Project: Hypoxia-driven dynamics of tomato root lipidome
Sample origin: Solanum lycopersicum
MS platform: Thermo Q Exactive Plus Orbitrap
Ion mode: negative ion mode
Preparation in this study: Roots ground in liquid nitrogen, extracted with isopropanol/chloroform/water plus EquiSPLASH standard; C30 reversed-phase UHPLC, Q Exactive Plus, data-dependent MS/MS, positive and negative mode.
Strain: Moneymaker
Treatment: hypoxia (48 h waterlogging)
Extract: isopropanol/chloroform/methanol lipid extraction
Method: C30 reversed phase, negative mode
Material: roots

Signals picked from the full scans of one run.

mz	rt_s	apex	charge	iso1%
101.9400	209	2.5e5	-	-
219.1837	209	1.4e5	-	-
478.2937	209	1.4e5	-	-
557.3583	209	1.2e5	-	-
425.2580	209	1.0e5	-	-
100.9245	211	5.1e5	-	-
295.2278	211	2.5e5	1	20
144.9794	211	8.7e4	-	-
251.0407	212	4.7e5	1	14
279.0721	212	3.7e5	-	-
219.2819	212	1.4e5	-	-
163.0238	212	1.4e5	-	-
277.8747	212	8.9e4	-	-
225.8966	212	5.1e4	-	-
144.9163	214	1.2e5	-	-
112.9802	214	8.9e4	-	-
219.2788	215	1.6e5	-	-
821.4182	215	8.7e4	-	-
241.9133	215	7.7e4	-	-
419.8750	215	5.4e4	-	-
219.1861	217	2.6e5	-	-
219.1638	217	2.1e5	-	-
219.1661	217	2.0e5	-	-
219.1611	217	1.1e5	-	-
713.3966	217	9.6e4	-	-
116.8859	217	6.7e4	-	-
165.8935	217	5.9e4	-	-
469.2838	217	5.7e4	-	-
537.3274	217	5.6e4	-	-
409.2354	217	5.0e4	-	-
524.2990	218	1.3e5	1	37
287.9035	218	1.0e5	-	-
718.4301	218	8.3e4	1	48
115.9232	220	1.3e5	-	-
181.8885	220	5.8e4	-	-
197.8071	222	1.6e5	-	-
170.8323	222	9.2e4	-	-
580.3620	222	7.3e4	1	33
193.9308	222	6.2e4	-	-
299.7762	223	5.9e4	-	-
329.8460	223	5.1e4	-	-
115.9248	228	1.0e5	-	-
257.9084	230	3.0e5	-	-
115.9606	230	1.3e5	-	-
115.8796	230	1.2e5	-	-
213.9181	230	1.1e5	-	-
144.8665	230	8.5e4	-	-
371.8856	230	6.9e4	1	35
244.8484	231	1.4e5	-	-
112.9976	231	7.1e4	-	-
295.8668	231	6.6e4	-	-
234.8195	231	5.9e4	-	-
119.9306	231	5.5e4	-	-
163.8963	233	1.6e5	-	-
211.0970	233	1.1e5	-	-
197.8072	234	3.5e5	-	-
195.8101	234	2.7e5	-	-
293.8697	234	2.0e5	-	-
319.8170	234	2.0e5	-	-
179.8914	234	1.8e5	-	-
207.8360	234	1.8e5	-	-
205.8390	234	1.5e5	-	-
321.8141	234	1.5e5	-	-
199.8043	234	1.2e5	-	-
115.9157	234	8.9e4	-	-
132.8989	234	8.7e4	-	-
137.8906	234	8.0e4	-	-
135.9012	234	7.2e4	-	-
215.8680	234	7.0e4	-	-
168.8351	234	6.8e4	-	-
165.8363	234	6.1e4	-	-
323.8112	234	6.0e4	-	-
217.8650	234	5.9e4	-	-
150.8884	234	5.9e4	-	-
209.8332	234	5.5e4	-	-
144.9782	239	9.4e4	-	-
144.8670	241	7.1e4	-	-
197.8072	242	2.0e5	-	-
187.9258	242	8.4e4	-	-
193.9308	242	6.1e4	-	-
134.8956	242	5.5e4	-	-
115.9150	244	1.3e5	-	-
144.9165	244	1.0e5	-	-
187.1331	246	5.1e4	-	-
339.2328	247	1.6e5	1	37
115.9235	247	1.4e5	-	-
406.1452	247	9.5e4	-	-
158.9083	247	7.7e4	-	-
550.1456	247	5.6e4	-	-
424.1449	247	5.0e4	-	-
438.1352	249	6.1e4	-	-
393.1376	249	5.6e4	-	-
113.0230	250	1.7e5	-	-
112.9800	250	1.0e5	-	-
196.8537	250	5.0e4	-	-
835.4335	252	1.6e5	1	40
116.9677	252	7.4e4	-	-
132.9273	252	5.3e4	-	-
112.9448	254	9.5e4	-	-
190.9275	257	1.8e5	-	-
158.9101	257	9.2e4	-	-
112.9977	257	7.9e4	-	-
130.9277	258	4.0e5	-	-
536.1173	258	1.3e5	1	49
158.9813	258	1.0e5	-	-
112.9883	258	1.0e5	-	-
375.1480	258	5.2e4	-	-
277.2172	260	2.3e5	1	23
115.9593	260	1.5e5	-	-
112.9810	260	1.1e5	-	-
323.2228	260	1.0e5	-	-
158.9675	260	9.4e4	-	-
159.0389	260	8.7e4	-	-
420.1457	260	5.4e4	-	-
112.9803	261	1.0e5	-	-
112.9462	261	6.9e4	-	-
327.1269	266	2.0e5	-	-
115.8787	266	1.3e5	-	-
127.0388	266	1.0e5	-	-
116.8861	266	6.6e4	-	-
116.9219	266	6.0e4	-	-
301.9040	268	1.2e5	-	-
144.8652	268	9.5e4	-	-
201.8488	268	7.1e4	-	-
100.9245	269	4.5e5	-	-
116.9237	269	9.4e4	-	-
115.9159	271	1.3e5	-	-
802.6195	273	6.0e4	-	-
113.0230	276	1.3e5	-	-
737.3969	277	2.4e5	1	43
112.9977	277	6.1e4	-	-
206.8827	277	6.1e4	-	-
356.1297	277	5.3e4	-	-
491.7839	277	5.2e4	-	-
372.1245	279	2.8e5	1	25
112.9448	279	8.7e4	-	-
640.6378	279	5.9e4	-	-
800.6207	279	5.8e4	-	-
100.9245	283	4.3e5	-	-
297.2435	283	9.6e4	1	21
158.9811	283	5.6e4	-	-
130.9277	285	3.7e5	-	-
210.9158	285	1.3e5	-	-
228.8534	285	8.5e4	-	-
371.8858	285	6.7e4	1	36
200.8510	286	2.2e5	-	-
100.9245	288	5.0e5	-	-
146.9206	288	4.1e5	-	-
115.9151	288	1.4e5	-	-
146.9301	288	1.1e5	-	-
193.9307	288	6.4e4	-	-
335.9122	288	5.5e4	-	-
213.9180	290	1.4e5	-	-
163.8963	290	1.2e5	-	-
116.9683	290	6.9e4	-	-
207.8363	290	6.3e4	-	-
443.8236	290	5.7e4	-	-
321.8139	290	5.3e4	-	-
319.8168	290	5.1e4	-	-
130.9277	291	3.3e5	-	-
179.8914	291	1.1e5	-	-
241.9134	291	6.2e4	-	-
849.4486	291	5.1e4	-	-
568.3620	293	2.4e5	1	34
373.1876	293	7.2e4	-	-
305.8969	294	5.2e4	-	-
418.8762	296	1.4e5	-	-
144.9282	296	1.2e5	-	-
116.9236	297	8.3e4	-	-
694.4304	299	6.5e4	1	44
112.9977	299	5.1e4	-	-
130.9277	300	3.2e5	-	-
115.8790	300	1.4e5	-	-
144.8657	300	9.2e4	-	-
398.1403	303	8.3e4	-	-
115.9589	304	1.2e5	-	-
257.9084	306	2.6e5	-	-
144.9164	306	1.1e5	-	-
417.8757	308	3.3e5	-	-
480.3095	308	2.2e5	1	31
471.3327	308	6.5e4	-	-
419.8755	308	5.8e4	-	-
285.2435	309	1.6e5	1	16
207.9306	309	5.1e4	-	-
100.9245	316	4.8e5	-	-
130.9277	316	3.5e5	-	-
563.3355	316	5.6e4	1	46
115.9152	317	1.5e5	-	-
158.9669	317	1.1e5	-	-
490.7860	317	6.6e4	-	-
606.3778	317	5.0e4	-	-
116.9237	319	1.1e5	-	-
343.8524	319	8.7e4	-	-
150.8884	319	5.1e4	-	-
779.4071	320	3.1e5	1	35
158.9088	320	1.4e5	-	-
112.9451	320	1.4e5	-	-
482.9573	320	6.5e4	-	-
159.9818	320	6.3e4	-	-
437.2056	320	5.4e4	-	-
596.9348	320	4.9e4	-	-
340.2363	322	1.5e5	-	-
248.9602	322	1.2e5	-	-
426.1611	322	1.1e5	-	-
383.2592	322	1.1e5	-	-
893.3849	322	8.5e4	1	49
408.1609	322	7.5e4	-	-
414.1272	322	7.1e4	-	-
112.9976	322	6.5e4	-	-
294.9503	322	6.1e4	-	-
132.9272	322	5.8e4	-	-
158.9813	324	1.8e5	-	-
115.9235	324	1.7e5	-	-
498.9699	324	9.8e4	-	-
280.8982	324	6.7e4	-	-
484.9543	324	5.4e4	-	-
116.9313	325	9.3e4	-	-
112.9458	327	1.1e5	-	-
144.9586	327	9.3e4	-	-
353.2486	327	5.6e4	-	-
500.9670	327	4.9e4	-	-
342.2074	328	1.6e5	-	-
148.9379	328	1.0e5	-	-
496.9727	328	8.7e4	-	-
339.2540	328	6.6e4	-	-
112.9977	328	5.8e4	-	-
100.9245	330	4.9e5	-	-
117.9238	330	2.3e5	-	-
375.2752	330	1.9e5	1	17
349.2418	330	1.5e5	1	29
428.1870	330	1.0e5	-	-
588.1699	330	6.4e4	-	-
532.9308	330	5.2e4	-	-
201.8583	331	3.2e5	-	-
260.8989	331	1.7e5	-	-
159.0396	331	1.6e5	-	-
115.9603	331	1.5e5	-	-
158.9689	331	1.4e5	-	-
265.1443	331	1.4e5	-	-
429.1950	331	1.1e5	-	-
158.9078	331	1.0e5	-	-
202.8567	331	8.6e4	-	-
132.8989	331	8.5e4	-	-
333.8560	331	7.8e4	-	-
339.2329	333	4.5e5	-	-
130.9277	333	3.9e5	-	-
256.9062	333	2.9e5	-	-
135.8936	333	2.0e5	-	-
377.1638	333	1.4e5	1	19
116.8858	333	7.4e4	-	-
427.1631	333	6.5e4	-	-
137.8906	333	6.1e4	-	-
193.9308	333	5.6e4	-	-
538.1331	335	3.2e5	1	40
325.2384	335	2.9e5	1	26
158.9675	335	1.7e5	-	-
158.9099	335	1.6e5	-	-
422.1616	335	1.2e5	1	30
408.3348	335	8.8e4	1	29
395.1530	335	8.3e4	-	-
658.3912	335	6.8e4	-	-
534.9279	335	5.7e4	-	-
115.9151	336	1.4e5	-	-
112.9800	336	1.3e5	-	-
159.0410	336	9.3e4	-	-
591.2614	336	8.8e4	1	41
116.9322	336	8.6e4	-	-
665.3579	336	5.9e4	-	-
530.9339	336	5.3e4	-	-
176.9124	339	2.9e5	-	-
115.8780	341	1.2e5	-	-
341.1424	341	1.2e5	-	-
144.9168	341	1.1e5	-	-
112.9808	341	8.4e4	-	-
131.9144	343	3.6e5	-	-
386.1404	343	2.4e5	1	17
115.8793	343	1.5e5	-	-
116.9312	343	9.6e4	-	-
144.9274	344	9.9e4	-	-
127.0388	344	9.4e4	-	-
187.9259	344	9.3e4	-	-
132.9272	346	5.7e4	-	-
461.2468	346	5.4e4	-	-
443.8232	347	5.6e4	-	-
112.9800	349	1.1e5	-	-
341.2697	351	2.1e5	1	22
144.9163	351	1.1e5	-	-
457.3172	351	8.5e4	-	-
116.9680	351	7.1e4	-	-
116.8869	355	5.8e4	-	-
158.9108	355	4.9e4	-	-
299.2591	356	1.2e5	-	-
112.9808	356	9.0e4	-	-
130.9277	358	3.5e5	-	-
244.8485	358	1.2e5	-	-
197.8558	358	1.1e5	-	-
116.9235	358	1.0e5	-	-
144.9283	358	9.8e4	-	-
235.9258	360	3.6e5	-	-
163.9208	360	5.3e4	-	-
206.8827	360	5.2e4	-	-
448.1559	361	2.1e5	1	34
179.8914	361	1.1e5	-	-
403.1581	361	9.0e4	-	-
321.8140	361	7.1e4	-	-
304.8985	363	1.9e5	-	-
305.8968	363	6.4e4	-	-
112.9976	366	6.1e4	-	-
158.9896	366	5.6e4	-	-
132.9274	366	5.1e4	-	-
665.3577	368	1.4e5	1	34
529.3744	368	5.9e4	-	-
115.9599	371	1.4e5	1	12
144.9790	371	9.3e4	-	-
116.9687	371	6.9e4	-	-
127.0388	375	9.2e4	-	-
115.9151	377	1.4e5	-	-
144.9164	377	1.1e5	-	-
112.9800	377	1.1e5	-	-
301.9040	377	9.3e4	-	-
115.9251	377	5.8e4	-	-
173.9253	378	3.2e5	-	-
213.9180	378	1.1e5	-	-
119.9230	379	1.2e5	-	-
762.4352	379	6.6e4	-	-
143.9357	379	6.1e4	-	-
438.1715	379	6.0e4	-	-
112.9976	379	5.8e4	-	-
471.3326	381	2.2e5	1	23
144.9175	381	9.3e4	-	-
116.9314	381	8.5e4	-	-
158.9106	381	5.9e4	-	-
293.8698	384	1.3e5	-	-
115.9149	384	1.3e5	-	-
210.9158	384	1.0e5	-	-
537.3070	384	5.7e4	-	-
257.9084	385	2.2e5	-	-
163.8963	385	7.8e4	-	-
144.9804	385	6.6e4	-	-
154.9731	385	5.2e4	-	-
225.8970	385	5.1e4	-	-
201.1126	387	4.6e5	-	-
128.9272	387	2.6e5	-	-
146.9378	387	1.6e5	-	-
215.1284	387	1.4e5	-	-
228.8534	387	1.2e5	-	-
112.9977	387	1.1e5	-	-
261.1343	387	1.0e5	-	-
213.1127	387	7.7e4	-	-
126.0184	387	7.5e4	-	-
415.8813	387	7.4e4	-	-
321.8141	387	7.4e4	-	-
443.8232	387	7.0e4	-	-
247.1185	387	6.7e4	-	-
229.1441	387	6.5e4	-	-
165.0183	387	5.6e4	-	-
405.2683	387	5.5e4	-	-
105.0179	387	5.3e4	-	-
241.9133	387	5.2e4	-	-
287.9036	389	7.1e4	-	-
299.7763	389	6.4e4	-	-
417.8758	390	3.3e5	1	42
299.2591	390	9.6e4	-	-
371.8859	390	6.1e4	-	-
130.9277	392	3.3e5	-	-
213.9101	392	2.0e5	-	-
211.0792	392	1.4e5	-	-
119.9306	392	8.0e4	-	-
115.9150	393	1.3e5	-	-
277.8747	395	5.6e4	-	-
112.9800	396	1.3e5	-	-
193.9308	398	6.1e4	-	-
294.9504	400	1.1e5	-	-
261.9140	400	1.0e5	-	-
116.9237	400	9.9e4	-	-
544.9496	400	7.2e4	-	-
437.2056	400	7.1e4	-	-
468.1432	401	9.9e4	-	-
144.9586	401	9.7e4	-	-
384.1610	401	9.4e4	-	-
655.1593	401	7.7e4	1	63
483.1954	401	5.1e4	-	-
249.9780	403	1.6e5	-	-
501.3139	404	2.8e5	1	34
158.9085	404	1.3e5	-	-
679.3734	404	1.0e5	1	28
471.3114	404	8.1e4	-	-
635.4167	404	6.2e4	-	-
558.9648	404	5.0e4	-	-
112.9976	406	6.7e4	-	-
560.9622	406	5.5e4	-	-
610.3906	408	2.5e5	1	56
159.0389	408	1.6e5	-	-
371.1532	408	1.6e5	-	-
255.2329	409	3.8e5	1	17
301.2385	409	2.9e5	1	16
341.8573	409	2.4e5	-	-
248.9603	409	2.4e5	-	-
353.1638	409	2.3e5	1	18
243.0516	409	2.1e5	-	-
